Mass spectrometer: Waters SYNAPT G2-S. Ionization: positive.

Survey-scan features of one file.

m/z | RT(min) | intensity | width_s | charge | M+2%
114.968 | 2.80 | 1.6e2 | 7 | - | -
293.856 | 2.80 | 1.5e2 | 6 | - | -
118.920 | 2.80 | 1.4e2 | 7 | - | -
140.961 | 2.80 | 1.4e2 | 5 | - | -
245.879 | 2.80 | 1.0e2 | 6 | - | -
111.969 | 2.81 | 2.6e2 | 11 | - | -
86.953 | 2.81 | 2.0e2 | 5 | - | -
282.863 | 2.81 | 1.7e2 | 7 | - | -
238.881 | 2.81 | 6.9e1 | 6 | - | -
177.127 | 2.83 | 2.8e2 | 7 | - | -
150.947 | 2.83 | 2.0e2 | 11 | - | -
597.681 | 2.83 | 1.9e2 | 11 | - | -
130.965 | 2.83 | 1.7e2 | 5 | - | -
140.068 | 2.83 | 1.2e2 | 6 | - | -
148.910 | 2.83 | 8.5e1 | 6 | - | -
214.916 | 2.84 | 4.4e2 | 4 | - | -
279.865 | 2.84 | 1.1e2 | 8 | - | -
96.971 | 2.84 | 8.7e1 | 4 | - | -
183.113 | 2.85 | 1.7e2 | 11 | - | -
236.854 | 2.86 | 2.1e2 | 7 | - | -
218.868 | 2.86 | 2.0e2 | 7 | - | -
166.958 | 2.86 | 1.8e2 | 34 | - | -
93.974 | 2.86 | 1.3e2 | 7 | - | -
102.013 | 2.87 | 4.0e2 | 13 | - | -
153.911 | 2.87 | 3.7e2 | 7 | - | -
218.866 | 2.87 | 3.6e2 | 7 | - | -
122.060 | 2.87 | 2.1e2 | 3 | - | -
208.913 | 2.87 | 2.1e2 | 4 | - | -
90.977 | 2.87 | 1.8e2 | 9 | - | -
127.956 | 2.87 | 1.6e2 | 27 | - | -
219.899 | 2.87 | 1.5e2 | 8 | - | -
347.816 | 2.87 | 1.4e2 | 19 | - | -
280.871 | 2.88 | 1.5e2 | 21 | - | -
199.179 | 2.88 | 1.2e2 | 7 | - | -
127.979 | 2.89 | 5.0e2 | 34 | - | -
194.932 | 2.89 | 3.5e2 | 9 | - | -
112.970 | 2.89 | 1.9e2 | 15 | - | -
197.925 | 2.89 | 1.4e2 | 8 | - | -
272.864 | 2.89 | 1.2e2 | 8 | - | -
193.906 | 2.91 | 3.7e2 | 23 | - | -
268.907 | 2.91 | 2.3e2 | 11 | - | -
103.956 | 2.91 | 1.8e2 | 19 | - | -
194.120 | 2.91 | 1.8e2 | 6 | - | -
161.011 | 2.92 | 2.1e2 | 20 | - | -
125.984 | 2.92 | 2.0e2 | 9 | - | -
152.056 | 2.92 | 1.8e2 | 21 | - | -
224.947 | 2.92 | 1.7e2 | 6 | - | -
173.929 | 2.94 | 2.0e2 | 7 | - | -
213.886 | 2.94 | 1.9e2 | 10 | - | -
116.028 | 2.94 | 1.7e2 | 11 | - | -
114.963 | 2.94 | 1.5e2 | 6 | - | -
275.879 | 2.94 | 9.0e1 | 10 | - | -
94.966 | 2.97 | 1.8e2 | 4 | - | -
234.932 | 2.97 | 1.4e2 | 7 | - | -
139.987 | 2.99 | 6.3e2 | 17 | - | -
197.895 | 2.99 | 3.0e2 | 7 | - | -
184.884 | 2.99 | 2.1e2 | 11 | - | -
261.908 | 2.99 | 1.7e2 | 10 | - | -
218.930 | 2.99 | 9.1e1 | 7 | - | -
139.989 | 3.00 | 4.0e2 | 19 | - | -
195.908 | 3.00 | 2.1e2 | 9 | - | -
302.817 | 3.00 | 1.4e2 | 7 | - | -
140.966 | 3.00 | 1.3e2 | 7 | - | -
106.005 | 3.00 | 9.8e1 | 11 | - | -
155.974 | 3.01 | 3.7e2 | 17 | - | -
280.095 | 3.01 | 2.8e2 | 16 | - | -
192.937 | 3.01 | 2.8e2 | 14 | - | -
190.936 | 3.01 | 2.0e2 | 4 | - | -
145.953 | 3.03 | 1.5e2 | 12 | - | -
186.900 | 3.03 | 1.3e2 | 18 | - | -
104.009 | 3.04 | 5.0e2 | 3 | - | -
236.856 | 3.04 | 1.5e2 | 5 | - | -
272.878 | 3.04 | 1.3e2 | 5 | - | -
93.975 | 3.05 | 1.6e2 | 3 | - | -
429.236 | 3.05 | 1.1e2 | 7 | - | -
173.079 | 3.06 | 4.0e2 | 3 | - | -
194.940 | 3.06 | 2.8e2 | 7 | - | -
258.887 | 3.06 | 2.5e2 | 6 | - | -
184.886 | 3.06 | 2.1e2 | 4 | - | -
114.948 | 3.06 | 1.7e2 | 5 | - | -
141.002 | 3.07 | 4.6e2 | 4 | - | -
152.903 | 3.07 | 4.3e2 | 4 | - | -
136.061 | 3.07 | 2.7e2 | 7 | - | -
282.860 | 3.07 | 2.3e2 | 14 | - | -
114.966 | 3.07 | 2.3e2 | 7 | - | -
197.924 | 3.07 | 1.7e2 | 10 | - | -
130.007 | 3.07 | 1.6e2 | 10 | - | -
263.864 | 3.07 | 1.4e2 | 7 | - | -
210.929 | 3.07 | 1.4e2 | 12 | - | -
223.906 | 3.07 | 1.2e2 | 9 | - | -
200.144 | 3.07 | 1.2e2 | 5 | - | -
392.810 | 3.07 | 1.1e2 | 11 | - | -
230.889 | 3.08 | 8.4e2 | 12 | - | -
143.960 | 3.08 | 1.8e2 | 25 | - | -
214.909 | 3.08 | 1.4e2 | 4 | - | -
154.940 | 3.08 | 9.6e1 | 3 | - | -
136.931 | 3.10 | 1.4e3 | 88 | - | -
152.056 | 3.10 | 3.7e2 | 4 | - | -
105.034 | 3.10 | 2.7e2 | 5 | - | -
183.975 | 3.10 | 2.2e2 | 8 | - | -
136.075 | 3.10 | 1.6e2 | 12 | - | -
94.961 | 3.10 | 1.6e2 | 11 | - | -
118.921 | 3.10 | 1.4e2 | 6 | - | -
247.891 | 3.10 | 1.1e2 | 5 | - | -
172.975 | 3.10 | 1.0e2 | 13 | - | -
189.935 | 3.11 | 2.9e2 | 12 | - | -
179.063 | 3.11 | 2.7e2 | 8 | - | -
261.910 | 3.11 | 1.2e2 | 8 | - | -
191.144 | 3.11 | 1.1e2 | 10 | - | -
126.987 | 3.12 | 3.2e2 | 5 | - | -
89.070 | 3.12 | 1.2e2 | 7 | - | -
193.905 | 3.14 | 4.3e2 | 9 | - | -
137.963 | 3.14 | 3.5e2 | 9 | - | -
114.984 | 3.14 | 2.0e2 | 12 | - | -
116.029 | 3.14 | 1.4e2 | 8 | - | -
86.018 | 3.14 | 1.2e2 | 15 | - | -
228.892 | 3.14 | 9.2e1 | 8 | - | -
114.970 | 3.17 | 2.4e2 | 12 | - | -
150.947 | 3.17 | 1.6e2 | 11 | - | -
184.992 | 3.17 | 1.4e2 | 13 | - | -
158.003 | 3.17 | 1.2e2 | 7 | - | -
182.028 | 3.17 | 1.1e2 | 7 | - | -
131.949 | 3.17 | 8.7e1 | 8 | - | -
126.972 | 3.18 | 3.6e2 | 8 | - | -
234.932 | 3.18 | 2.5e2 | 14 | - | -
161.096 | 3.18 | 2.2e2 | 10 | - | -
275.879 | 3.18 | 1.9e2 | 19 | - | -
131.930 | 3.18 | 1.4e2 | 17 | - | -
281.855 | 3.18 | 1.3e2 | 9 | - | -
189.936 | 3.20 | 2.8e2 | 11 | - | -
194.932 | 3.20 | 2.3e2 | 10 | - | -
170.979 | 3.20 | 1.6e2 | 16 | - | -
241.884 | 3.21 | 3.5e2 | 8 | - | -
139.962 | 3.21 | 3.1e2 | 11 | - | -
101.964 | 3.21 | 3.0e2 | 5 | - | -
138.964 | 3.21 | 2.9e2 | 7 | - | -
307.860 | 3.21 | 2.0e2 | 7 | - | -
90.977 | 3.21 | 1.7e2 | 11 | - | -
161.979 | 3.21 | 8.7e1 | 5 | - | -
209.927 | 3.22 | 4.4e2 | 3 | - | -
195.945 | 3.22 | 1.6e2 | 6 | - | -
109.969 | 3.22 | 1.6e2 | 17 | - | -
171.149 | 3.23 | 4.2e2 | 12 | - | -
247.883 | 3.23 | 1.3e2 | 6 | - | -
262.858 | 3.25 | 2.3e2 | 8 | - | -
122.060 | 3.25 | 1.9e2 | 15 | - | -
260.936 | 3.25 | 1.4e2 | 3 | - | -
93.974 | 3.25 | 1.0e2 | 12 | - | -
247.887 | 3.26 | 2.2e2 | 6 | - | -
240.887 | 3.26 | 1.8e2 | 3 | - | -
172.976 | 3.26 | 1.8e2 | 5 | - | -
134.943 | 3.26 | 1.8e2 | 30 | - | -
152.900 | 3.26 | 1.6e2 | 6 | - | -
201.864 | 3.26 | 1.1e2 | 8 | - | -
268.912 | 3.28 | 2.9e2 | 5 | - | -
250.950 | 3.28 | 1.3e2 | 6 | - | -
196.911 | 3.28 | 7.3e1 | 9 | - | -
192.948 | 3.28 | 2.5e2 | 8 | - | -
170.977 | 3.28 | 2.3e2 | 12 | - | -
249.885 | 3.28 | 1.2e2 | 3 | - | -
189.933 | 3.29 | 2.6e2 | 12 | - | -
151.923 | 3.29 | 1.6e2 | 7 | - | -
114.972 | 3.29 | 1.6e2 | 11 | - | -
302.814 | 3.29 | 1.4e2 | 4 | - | -
197.927 | 3.29 | 1.2e2 | 9 | - | -
263.865 | 3.29 | 1.1e2 | 7 | - | -
160.963 | 3.29 | 9.5e1 | 7 | - | -
153.912 | 3.31 | 2.6e2 | 12 | - | -
179.918 | 3.31 | 2.2e2 | 7 | - | -
98.973 | 3.31 | 2.0e2 | 9 | - | -
158.974 | 3.31 | 1.2e2 | 6 | - | -
170.097 | 3.31 | 1.1e2 | 4 | - | -
250.898 | 3.31 | 1.0e2 | 7 | - | -
194.936 | 3.32 | 4.9e2 | 11 | - | -
138.971 | 3.32 | 2.5e2 | 14 | - | -
191.934 | 3.32 | 2.3e2 | 7 | - | -
234.907 | 3.32 | 1.4e2 | 9 | - | -
126.969 | 3.33 | 2.2e2 | 7 | - | -
124.957 | 3.33 | 1.6e2 | 6 | - | -
140.995 | 3.33 | 1.2e2 | 7 | - | -
145.034 | 3.33 | 9.2e1 | 8 | - | -
104.009 | 3.34 | 3.9e2 | 11 | - | -
208.913 | 3.34 | 2.2e2 | 4 | - | -
261.904 | 3.34 | 1.2e2 | 5 | - | -
168.954 | 3.34 | 1.2e2 | 9 | - | -
363.787 | 3.34 | 9.5e1 | 7 | - | -
272.861 | 3.34 | 9.3e1 | 11 | - | -
171.149 | 3.35 | 5.2e2 | 5 | - | -
127.979 | 3.35 | 4.2e2 | 4 | - | -
100.957 | 3.35 | 4.0e2 | 8 | - | -
94.966 | 3.35 | 1.9e2 | 13 | - | -
201.886 | 3.35 | 1.8e2 | 13 | - | -
327.849 | 3.35 | 1.7e2 | 6 | - | -
92.966 | 3.35 | 1.6e2 | 14 | - | -
132.003 | 3.35 | 1.5e2 | 4 | - | -
318.860 | 3.35 | 1.5e2 | 4 | - | -
218.867 | 3.36 | 2.3e2 | 12 | - | -
186.899 | 3.36 | 2.0e2 | 5 | - | -
149.022 | 3.36 | 1.7e2 | 15 | - | -
222.959 | 3.36 | 1.4e2 | 7 | - | -
195.929 | 3.39 | 4.9e2 | 4 | - | -
141.984 | 3.39 | 3.1e2 | 16 | - | -
143.958 | 3.39 | 2.7e2 | 12 | - | -
177.127 | 3.39 | 2.0e2 | 9 | - | -
209.982 | 3.39 | 1.2e2 | 11 | - | -
112.955 | 3.40 | 1.5e2 | 11 | - | -
167.918 | 3.40 | 7.3e1 | 7 | - | -
258.885 | 3.41 | 4.8e2 | 4 | - | -
290.854 | 3.41 | 1.5e2 | 6 | - | -
127.956 | 3.41 | 1.2e2 | 4 | - | -
246.861 | 3.43 | 5.9e2 | 62 | - | -
114.967 | 3.43 | 3.3e2 | 3 | - | -
250.879 | 3.43 | 3.1e2 | 9 | - | -
118.920 | 3.43 | 2.5e2 | 4 | - | -
165.911 | 3.43 | 2.0e2 | 15 | - | -
116.030 | 3.43 | 1.8e2 | 7 | - | -
189.936 | 3.44 | 2.6e2 | 4 | - | -
166.957 | 3.44 | 1.7e2 | 5 | - | -
114.984 | 3.44 | 1.1e2 | 4 | - | -
194.952 | 3.44 | 8.3e1 | 3 | - | -
195.911 | 3.46 | 5.6e2 | 5 | - | -
155.973 | 3.46 | 2.8e2 | 19 | - | -
298.832 | 3.46 | 2.2e2 | 14 | - | -
86.018 | 3.46 | 1.7e2 | 4 | - | -
185.892 | 3.46 | 1.4e2 | 14 | - | -
236.936 | 3.46 | 1.2e2 | 16 | - | -
131.950 | 3.46 | 1.1e2 | 11 | - | -
210.931 | 3.46 | 2.9e2 | 5 | - | -
101.964 | 3.46 | 1.6e2 | 6 | - | -
161.011 | 3.46 | 1.6e2 | 10 | - | -
178.910 | 3.46 | 9.7e1 | 8 | - | -
279.864 | 3.47 | 2.5e2 | 15 | - | -
183.921 | 3.48 | 2.8e2 | 8 | - | -
176.985 | 3.48 | 2.2e2 | 2 | - | -
261.905 | 3.48 | 1.2e2 | 4 | - | -
200.144 | 3.48 | 1.0e2 | 6 | - | -
126.987 | 3.50 | 2.3e2 | 15 | - | -
190.935 | 3.50 | 2.2e2 | 3 | - | -
213.887 | 3.50 | 1.8e2 | 6 | - | -
139.963 | 3.50 | 1.8e2 | 13 | - | -
138.966 | 3.50 | 1.7e2 | 10 | - | -
163.039 | 3.50 | 1.1e2 | 9 | - | -
209.926 | 3.51 | 2.4e2 | 15 | - | -
192.939 | 3.51 | 1.9e2 | 3 | - | -
392.816 | 3.51 | 1.4e2 | 7 | - | -
194.905 | 3.51 | 1.3e2 | 4 | - | -
220.865 | 3.51 | 1.1e2 | 7 | - | -
226.899 | 3.51 | 9.4e1 | 3 | - | -
112.971 | 3.51 | 1.5e2 | 11 | - | -
201.863 | 3.51 | 1.5e2 | 9 | - | -
236.856 | 3.51 | 1.3e2 | 7 | - | -
110.009 | 3.51 | 1.1e2 | 9 | - | -
153.911 | 3.53 | 3.2e2 | 7 | - | -
241.883 | 3.53 | 3.1e2 | 13 | - | -
224.946 | 3.53 | 1.6e2 | 7 | - | -
327.861 | 3.53 | 1.6e2 | 6 | - | -
142.966 | 3.54 | 2.9e2 | 5 | - | -
151.921 | 3.54 | 2.0e2 | 3 | - | -
143.959 | 3.54 | 1.9e2 | 11 | - | -
141.936 | 3.54 | 1.6e2 | 20 | - | -
250.954 | 3.54 | 1.3e2 | 5 | - | -
127.979 | 3.55 | 5.3e2 | 4 | - | -
210.932 | 3.55 | 2.1e2 | 15 | - | -
331.841 | 3.55 | 1.3e2 | 6 | - | -
192.931 | 3.55 | 9.4e1 | 8 | - | -
118.023 | 3.55 | 8.0e1 | 7 | - | -
234.932 | 3.56 | 3.2e2 | 6 | - | -
114.947 | 3.56 | 1.8e2 | 16 | - | -
219.933 | 3.56 | 1.7e2 | 13 | - | -
307.859 | 3.56 | 1.5e2 | 10 | - | -
114.968 | 3.60 | 3.0e2 | 10 | - | -
272.880 | 3.60 | 2.4e2 | 9 | - | -
183.113 | 3.60 | 1.8e2 | 8 | - | -
334.832 | 3.60 | 1.8e2 | 6 | - | -
346.821 | 3.60 | 1.6e2 | 7 | - | -
282.858 | 3.60 | 1.5e2 | 9 | - | -
168.015 | 3.61 | 1.3e2 | 7 | - | -
140.067 | 3.61 | 1.1e2 | 6 | - | -
249.870 | 3.61 | 1.0e2 | 6 | - | -
280.100 | 3.63 | 3.4e2 | 2 | - | -
191.941 | 3.63 | 2.5e2 | 8 | - | -
218.928 | 3.63 | 1.7e2 | 9 | - | -
179.065 | 3.63 | 1.2e2 | 7 | - | -
70.943 | 3.63 | 1.1e2 | 5 | - | -
177.126 | 3.63 | 1.8e2 | 17 | - | -
234.910 | 3.63 | 1.5e2 | 9 | - | -
183.975 | 3.63 | 1.4e2 | 15 | - | -
176.983 | 3.63 | 1.4e2 | 21 | - | -
392.812 | 3.63 | 1.2e2 | 6 | - | -
293.851 | 3.63 | 9.6e1 | 3 | - | -
217.858 | 3.64 | 1.9e2 | 13 | - | -
116.028 | 3.64 | 1.8e2 | 6 | - | -
181.929 | 3.64 | 1.8e2 | 7 | - | -
413.263 | 3.64 | 1.7e2 | 17 | - | -
213.885 | 3.64 | 1.4e2 | 10 | - | -
170.990 | 3.64 | 1.1e2 | 8 | - | -
142.966 | 3.64 | 3.8e2 | 3 | - | -
240.891 | 3.64 | 1.5e2 | 9 | - | -
152.056 | 3.64 | 1.3e2 | 6 | - | -
250.898 | 3.64 | 1.3e2 | 4 | - | -
195.910 | 3.66 | 5.1e2 | 5 | - | -
99.969 | 3.66 | 3.3e2 | 5 | - | -
247.883 | 3.66 | 1.7e2 | 10 | - | -
179.918 | 3.66 | 1.3e2 | 3 | - | -
156.891 | 3.66 | 1.1e2 | 3 | - | -
248.864 | 3.66 | 1.0e2 | 6 | - | -
125.988 | 3.67 | 2.5e2 | 7 | - | -
259.895 | 3.67 | 1.4e2 | 6 | - | -
186.900 | 3.67 | 1.4e2 | 5 | - | -
88.014 | 3.67 | 1.3e2 | 19 | - | -
96.938 | 3.67 | 1.0e2 | 4 | - | -
112.955 | 3.68 | 1.9e2 | 13 | - | -
127.956 | 3.68 | 1.3e2 | 5 | - | -
347.816 | 3.69 | 1.8e2 | 7 | - | -
249.884 | 3.69 | 1.6e2 | 5 | - | -
140.961 | 3.69 | 1.6e2 | 4 | - | -
220.883 | 3.69 | 1.6e2 | 5 | - | -
245.877 | 3.69 | 1.3e2 | 13 | - | -
209.929 | 3.71 | 3.0e2 | 8 | - | -
98.970 | 3.71 | 2.8e2 | 3 | - | -
197.926 | 3.71 | 1.9e2 | 5 | - | -
197.128 | 3.71 | 1.6e2 | 5 | - | -
195.929 | 3.72 | 3.2e2 | 6 | - | -
298.833 | 3.72 | 2.4e2 | 7 | - | -
136.061 | 3.72 | 2.0e2 | 18 | - | -
280.868 | 3.72 | 1.8e2 | 16 | - | -
275.886 | 3.72 | 1.4e2 | 12 | - | -
219.937 | 3.72 | 1.0e2 | 7 | - | -
111.984 | 3.72 | 9.6e1 | 8 | - | -
138.971 | 3.72 | 2.1e2 | 14 | - | -
114.965 | 3.72 | 1.9e2 | 5 | - | -
152.058 | 3.72 | 1.8e2 | 5 | - | -
277.881 | 3.72 | 1.8e2 | 5 | - | -
210.928 | 3.72 | 1.4e2 | 4 | - | -
429.233 | 3.72 | 1.3e2 | 6 | - | -
118.921 | 3.72 | 9.4e1 | 7 | - | -
161.095 | 3.73 | 3.3e2 | 7 | - | -
56.942 | 3.73 | 1.1e2 | 5 | - | -
135.043 | 3.73 | 1.1e2 | 5 | - | -
179.927 | 3.75 | 4.2e2 | 2 | - | -
213.889 | 3.76 | 2.5e2 | 7 | - | -
229.141 | 3.76 | 1.4e2 | 6 | - | -
189.935 | 3.77 | 4.0e2 | 7 | - | -
155.974 | 3.77 | 3.1e2 | 11 | - | -
126.971 | 3.77 | 2.8e2 | 10 | - | -
158.962 | 3.77 | 2.0e2 | 10 | - | -
138.964 | 3.77 | 1.1e2 | 7 | - | -
145.035 | 3.77 | 9.2e1 | 10 | - | -
118.086 | 3.81 | 2.8e2 | 5 | - | -
190.933 | 3.81 | 2.6e2 | 8 | - | -
192.938 | 3.81 | 2.4e2 | 14 | - | -
172.978 | 3.81 | 1.8e2 | 10 | - | -
236.852 | 3.81 | 1.4e2 | 7 | - | -
101.964 | 3.81 | 1.3e2 | 14 | - | -
307.860 | 3.81 | 9.0e1 | 7 | - | -
97.959 | 3.81 | 7.4e1 | 7 | - | -
125.986 | 3.83 | 3.3e2 | 6 | - | -
131.929 | 3.83 | 2.7e2 | 6 | - | -
247.880 | 3.83 | 2.4e2 | 5 | - | -
271.906 | 3.83 | 2.2e2 | 6 | - | -
250.881 | 3.83 | 2.2e2 | 8 | - | -
210.933 | 3.83 | 2.1e2 | 6 | - | -
282.861 | 3.83 | 1.7e2 | 12 | - | -
201.864 | 3.83 | 1.4e2 | 11 | - | -
166.959 | 3.83 | 1.0e2 | 4 | - | -
149.021 | 3.83 | 9.5e1 | 5 | - | -
408.786 | 3.83 | 9.0e1 | 5 | - | -
96.937 | 3.83 | 7.8e1 | 6 | - | -
194.937 | 3.84 | 3.1e2 | 5 | - | -
199.180 | 3.84 | 2.4e2 | 15 | - | -
122.059 | 3.84 | 1.9e2 | 10 | - | -
194.928 | 3.84 | 1.4e2 | 7 | - | -
98.975 | 3.84 | 9.5e1 | 11 | - | -
280.096 | 3.84 | 3.4e2 | 11 | - | -
131.950 | 3.84 | 3.4e2 | 7 | - | -
99.969 | 3.84 | 3.0e2 | 6 | - | -
153.913 | 3.84 | 2.7e2 | 6 | - | -
152.903 | 3.84 | 2.7e2 | 18 | - | -
184.884 | 3.84 | 2.6e2 | 8 | - | -
94.965 | 3.84 | 2.2e2 | 10 | - | -
392.815 | 3.84 | 1.7e2 | 5 | - | -
156.890 | 3.85 | 9.8e1 | 6 | - | -
140.069 | 3.86 | 2.2e2 | 7 | - | -
132.005 | 3.86 | 1.9e2 | 3 | - | -
240.884 | 3.86 | 1.8e2 | 3 | - | -
196.002 | 3.86 | 9.3e1 | 3 | - | -
140.994 | 3.86 | 9.0e1 | 4 | - | -
181.933 | 3.87 | 2.6e2 | 11 | - | -
124.956 | 3.87 | 2.0e2 | 13 | - | -
210.935 | 3.87 | 1.5e2 | 5 | - | -
230.890 | 3.88 | 7.5e2 | 5 | - | -
127.979 | 3.88 | 3.3e2 | 14 | - | -
191.934 | 3.88 | 2.3e2 | 17 | - | -
269.916 | 3.88 | 2.1e2 | 4 | - | -
248.860 | 3.88 | 1.7e2 | 15 | - | -
165.913 | 3.88 | 1.1e2 | 6 | - | -
177.957 | 3.89 | 3.6e2 | 17 | - | -
179.062 | 3.89 | 1.9e2 | 5 | - | -
114.965 | 3.89 | 1.6e2 | 3 | - | -
143.960 | 3.89 | 1.5e2 | 4 | - | -
